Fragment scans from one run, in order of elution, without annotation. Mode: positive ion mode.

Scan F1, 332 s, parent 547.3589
87.0382 20
89.0634 27
103.0758 37
117.0906 88
132.1095 20
133.0863 27
147.1006 25
210.1324 20
249.1718 22
252.1592 24
318.1951 19
361.8801 21
477.7942 23
547.3536 100

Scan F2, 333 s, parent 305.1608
184.9508 2
193.1372 2
213.8826 7
216.0239 8
219.0796 10
245.0683 6
264.8994 7
281.1611 12
283.0103 10
286.9335 4
302.0413 8
303.1150 7
303.3192 8
305.1587 100

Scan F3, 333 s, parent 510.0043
117.0925 33
133.0894 77
231.0952 34
233.1207 32
304.6921 31
347.8326 31
373.2224 30
451.4969 37
481.9517 34
500.4650 38
502.8314 31
506.8625 33
507.4984 100
508.0130 39

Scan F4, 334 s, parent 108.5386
86.0085 69
97.0107 60
97.0323 100

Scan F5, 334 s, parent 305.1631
181.0393 7
191.0599 6
200.9458 10
215.1330 7
263.8987 6
266.9493 7
303.1812 14
305.1591 100

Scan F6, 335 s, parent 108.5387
89.9610 78
96.0084 100
99.0381 75
100.0328 91

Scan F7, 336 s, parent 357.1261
176.9923 9
202.1008 11
238.1333 11
262.9145 11
265.1401 12
271.9279 10
279.8902 9
295.1218 25
303.8422 8
339.1129 33
350.1656 10
350.1998 14
354.0337 14
357.1216 100

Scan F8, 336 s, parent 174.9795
101.9527 16
138.9625 6
144.9628 23
147.9565 16
156.9710 9
163.9618 11
174.9831 100

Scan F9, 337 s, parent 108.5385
78.0027 100
88.0254 81
89.9621 82
91.0268 99
91.0592 69
99.0149 76

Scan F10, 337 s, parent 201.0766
135.0161 17
144.9598 15
158.9719 14
176.9825 20
181.9870 27
182.9821 14
185.1348 17
194.9914 21
201.0743 100

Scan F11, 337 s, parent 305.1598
221.8694 7
229.1270 7
245.1007 10
257.0693 6
287.1512 5
287.2044 5
303.1901 8
305.1576 100

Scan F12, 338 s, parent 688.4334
261.0718 5
316.1757 5
333.1830 5
487.4938 5
549.5846 6
558.9835 5
575.0992 5
583.6962 7
586.8044 6
610.7867 8
640.7250 5
685.9578 10
686.4496 10
688.4288 100

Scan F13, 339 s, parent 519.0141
147.1282 35
153.0491 35
207.0141 30
270.8748 34
395.9832 36
463.2609 31
477.8084 45
489.8082 33
489.9288 35
498.4978 65
499.0263 46
507.4928 100
516.9653 31
517.3234 49

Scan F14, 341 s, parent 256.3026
175.9262 8
211.1892 7
218.9386 6
225.7738 2
236.9481 9
237.0672 7
239.1432 15
256.3008 100

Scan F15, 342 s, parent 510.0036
200.1383 18
331.1761 29
338.9004 19
349.8216 24
350.9856 16
428.8286 15
451.4961 16
464.1436 15
466.4911 23
482.8788 19
498.4831 18
507.4975 100
507.5524 18
507.9970 18

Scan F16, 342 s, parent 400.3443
131.0762 23
176.8943 25
208.0770 21
271.9163 24
275.8919 22
281.2493 100
282.2409 28
291.9029 30
317.8495 22
319.3792 20
329.1727 19
331.8680 27
390.8606 19
400.3503 33

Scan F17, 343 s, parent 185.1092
97.9953 56
100.0273 51
116.0021 30
128.0022 29
133.9784 52
146.0167 70
152.9527 28
158.9437 41
162.0118 35
164.0246 33
176.1068 56
182.0318 81
183.1094 87
183.1776 100

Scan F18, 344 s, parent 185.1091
131.9789 16
142.0184 15
142.9930 19
163.9604 31
164.0273 32
167.0919 20
170.9979 15
172.9690 31
173.9705 16
179.9913 18
182.0345 67
183.1082 68
183.1762 100
183.2099 19

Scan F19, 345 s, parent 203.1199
81.0703 66
95.0839 57
113.9630 68
146.0205 77
155.0652 94
164.0181 51
176.1044 100
182.0353 50
183.0990 79
183.1724 55
184.1805 87

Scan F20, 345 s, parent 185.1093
95.0799 33
116.0031 53
117.9812 39
123.0792 30
125.9855 29
128.0024 40
163.9658 42
164.0266 100
169.0270 29
174.1026 53
177.1164 32
182.0334 53
183.1715 61
185.1081 47

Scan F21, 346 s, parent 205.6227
81.0695 30
95.0838 84
97.9953 61
128.0010 43
146.0180 59
164.0214 62
176.1066 32
182.0419 90
183.1834 80
185.1097 76
187.0396 89
194.1131 100
195.1159 34
203.0092 35

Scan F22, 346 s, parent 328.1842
241.1367 5
266.1752 6
284.1901 27
285.2036 6
290.8967 8
302.2010 63
303.2032 6
304.2262 5
308.9085 8
310.1684 12
317.1620 4
320.2102 20
321.2121 10
328.1797 100

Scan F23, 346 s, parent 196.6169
96.0906 46
109.0989 74
113.0717 58
125.0352 43
128.0074 55
146.0114 61
154.0923 41
156.9577 40
178.0936 53
182.0339 96
183.1070 53
183.1728 100
185.1056 37
187.0387 66

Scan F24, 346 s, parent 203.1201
97.9932 33
146.0093 37
164.0243 98
182.0431 36
184.9475 37
184.9622 32
187.0422 44
194.1115 100
199.9954 23

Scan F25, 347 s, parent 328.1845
189.0063 40
219.0518 59
227.8717 66
269.9041 68
272.8912 67
284.1861 32
290.9048 83
296.2955 31
297.8956 47
302.2007 71
308.9053 100
309.9042 48
310.1434 55
320.2106 40

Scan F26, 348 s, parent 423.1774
104.0690 5
222.9673 5
222.9891 5
258.9965 9
320.2968 5
351.1306 19
352.1366 9
369.1451 19
387.1512 14
405.1625 92
406.1628 21
407.1650 8
421.3375 8
423.1731 100

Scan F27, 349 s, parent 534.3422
230.7921 55
232.9361 45
254.9150 50
262.9165 95
272.9198 66
297.9043 65
379.3446 48
426.8544 52
428.8515 50
471.4246 49
499.2753 47
531.8301 50
532.3358 56
532.3739 100

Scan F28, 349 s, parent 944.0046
217.2447 6
292.1899 5
296.3101 10
541.7781 5
548.7726 6
559.6605 5
594.1763 5
607.2512 5
619.7156 7
702.1893 6
723.8708 8
738.0442 5
774.5037 7
943.9928 100

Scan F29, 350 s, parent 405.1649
222.9691 10
240.9973 9
277.0060 18
312.8450 16
350.8675 21
365.8576 10
366.1106 13
368.9113 10
369.1378 13
382.3731 10
386.2205 10
387.1531 19
388.8940 20
405.1614 100

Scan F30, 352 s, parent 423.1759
104.0734 19
275.8557 16
276.9984 17
307.2606 50
313.8162 16
351.1219 23
359.8658 19
366.8758 15
387.1577 37
405.1595 88
406.9358 16
407.1640 24
421.3474 41
423.1729 100

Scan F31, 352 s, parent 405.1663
136.0329 55
152.9986 55
218.1078 51
242.0852 63
270.0783 55
314.8437 65
345.1553 61
348.7665 52
351.1265 81
352.1295 62
352.8676 47
367.1596 49
369.1344 100
370.8827 55

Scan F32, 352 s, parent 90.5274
79.0175 88
88.0237 100

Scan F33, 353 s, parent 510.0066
131.1094 31
230.1490 32
303.1833 34
317.2000 58
322.1250 37
337.2472 53
369.7978 32
421.1690 37
435.8236 38
454.8873 50
499.1297 40
507.3142 44
507.5020 100
508.5018 42

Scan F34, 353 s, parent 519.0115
191.1315 13
221.0538 15
251.1285 17
289.0806 14
372.3279 16
406.8658 20
416.0117 13
437.3048 17
498.4955 40
507.4982 44
507.9968 46
516.4937 17
517.2455 23
517.3285 100

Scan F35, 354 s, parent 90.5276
79.0190 17
88.0237 100
88.5189 15
89.0152 15
90.5269 15

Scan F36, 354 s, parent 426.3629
161.1331 7
163.1627 8
212.9148 10
276.8494 8
292.1326 10
307.2622 55
341.3856 7
350.8045 10
351.1272 7
368.8712 8
405.1597 12
423.1691 8
424.3410 8
426.3578 100

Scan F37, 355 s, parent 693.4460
87.0619 6
322.1298 5
439.7983 7
476.8778 6
490.3139 5
509.3079 5
527.7882 7
536.7958 7
576.2562 6
600.7144 6
665.3906 6
666.9760 5
691.2026 6
693.4357 100

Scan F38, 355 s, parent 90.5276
88.0237 100
88.5243 28
90.5259 21

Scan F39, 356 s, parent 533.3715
173.1390 2
189.0418 3
226.8904 2
244.9106 2
292.1005 2
358.9179 2
445.2095 2
479.3612 2
488.7723 2
507.4973 4
512.8134 2
531.3687 2
531.4179 3
533.3657 100

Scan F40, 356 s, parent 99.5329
79.0179 19
88.0236 100
90.0230 7
97.0295 72

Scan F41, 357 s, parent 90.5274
79.0184 100

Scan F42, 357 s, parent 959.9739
87.0445 12
543.0913 11
549.3221 10
554.2070 10
580.6889 14
611.3177 15
654.7994 10
780.6250 13
812.1334 15
818.1766 11
949.0035 13
957.6332 61
958.0338 12
959.9646 100

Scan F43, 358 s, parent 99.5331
79.0189 32
88.0224 28
97.0305 100
98.0317 19

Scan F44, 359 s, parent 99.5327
79.0183 30
82.9924 16
88.0246 100
91.0254 32
97.0319 56

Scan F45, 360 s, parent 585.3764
177.1129 17
251.0771 17
309.2863 13
311.8740 13
392.1829 12
399.8764 12
454.8025 12
467.7961 17
503.4533 15
567.7787 15
572.2186 13
582.5328 14
583.1928 12
585.3704 100

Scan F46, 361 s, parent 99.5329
79.0202 53
80.9927 11
82.0152 7
88.0237 100
96.9482 8
97.0298 81

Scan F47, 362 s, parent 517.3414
102.0670 20
110.1018 17
257.1911 22
274.8462 17
277.1099 16
329.2314 16
389.3638 16
412.8081 18
428.8307 21
445.0223 17
499.0713 18
507.4988 63
511.5888 33
517.3405 100

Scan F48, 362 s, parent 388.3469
99.9887 14
132.1033 100
272.8931 15
273.8496 13
283.2658 35
284.2788 14
309.3274 13
310.9117 13
326.6628 13
350.8765 25
368.8703 14
369.1552 12
370.8820 19
378.0102 15

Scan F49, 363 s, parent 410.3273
116.9861 41
249.1324 44
255.8470 41
277.1622 36
299.9051 62
324.8537 40
331.2243 70
332.8544 38
369.8658 44
380.0127 41
388.8918 36
389.8750 40
394.1782 38
410.3240 100

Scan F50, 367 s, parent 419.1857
242.0860 15
284.2638 21
285.8801 20
287.1846 17
292.2189 17
312.8408 15
338.1664 21
351.8733 20
365.1467 27
383.1652 21
401.1708 27
407.7329 18
409.9008 23
419.1797 100

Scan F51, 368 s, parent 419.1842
225.0431 9
236.9107 9
277.0034 31
290.9008 8
329.8889 13
341.2638 21
360.3705 9
365.1456 11
383.1568 29
395.0352 10
402.1640 14
403.1962 10
410.7634 11
419.1820 100

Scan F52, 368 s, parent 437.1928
222.9772 6
307.2261 5
365.1415 12
383.1596 12
391.7898 5
401.1668 6
402.1683 5
414.9996 5
419.1785 66
419.4888 5
420.1895 6
434.7518 5
434.8549 5
437.1883 100

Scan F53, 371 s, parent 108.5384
79.5846 5
82.6794 8
88.0233 26
90.5235 15
97.0298 25
97.0375 30
97.5181 20
97.5260 24
99.5132 25
99.5317 100
108.5368 21

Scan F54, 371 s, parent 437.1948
272.9234 7
277.0022 10
293.1654 9
318.1303 6
365.1420 8
366.1523 7
383.1572 13
385.1521 9
387.8619 6
401.1631 31
402.1662 6
419.1757 100
420.1794 27
421.1757 6

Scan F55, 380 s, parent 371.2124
161.1258 8
167.0686 9
175.1513 8
207.0676 8
233.0647 11
233.1050 8
242.1183 13
271.8974 8
308.9023 8
331.2018 8
334.1331 11
362.9970 9
369.2217 12
371.2088 100

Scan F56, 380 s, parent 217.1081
195.6059 100

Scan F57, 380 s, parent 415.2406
167.0739 17
219.0544 12
224.8856 11
234.0932 15
297.2784 22
303.2296 19
315.9132 13
327.8775 12
393.2190 14
396.8781 13
404.2046 15
412.6955 13
412.7534 12
415.2366 100

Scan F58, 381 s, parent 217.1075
121.1199 8
149.0136 6
156.9598 9
161.0971 8
180.9461 6
186.1089 10
202.9428 14
209.0285 9
215.0142 7
217.1052 100

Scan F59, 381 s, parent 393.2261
125.1120 13
167.0692 10
174.0402 12
187.0396 11
189.0424 11
207.0381 12
211.0926 10
249.1227 14
255.1487 13
264.0880 10
264.1255 13
321.9349 9
346.7089 14
393.2252 100

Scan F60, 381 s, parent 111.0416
88.5256 32
89.5079 22
90.5275 100
98.5095 25
99.5287 56
108.5364 28

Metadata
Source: Homo sapiens
Mass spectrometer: maXis
Clinical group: healthy
Method: C18 reverse phase, ESI positive, maXis
Extract: ethanol-water 1:1
Material: facial skin swab
Title: Shiseido skin samples
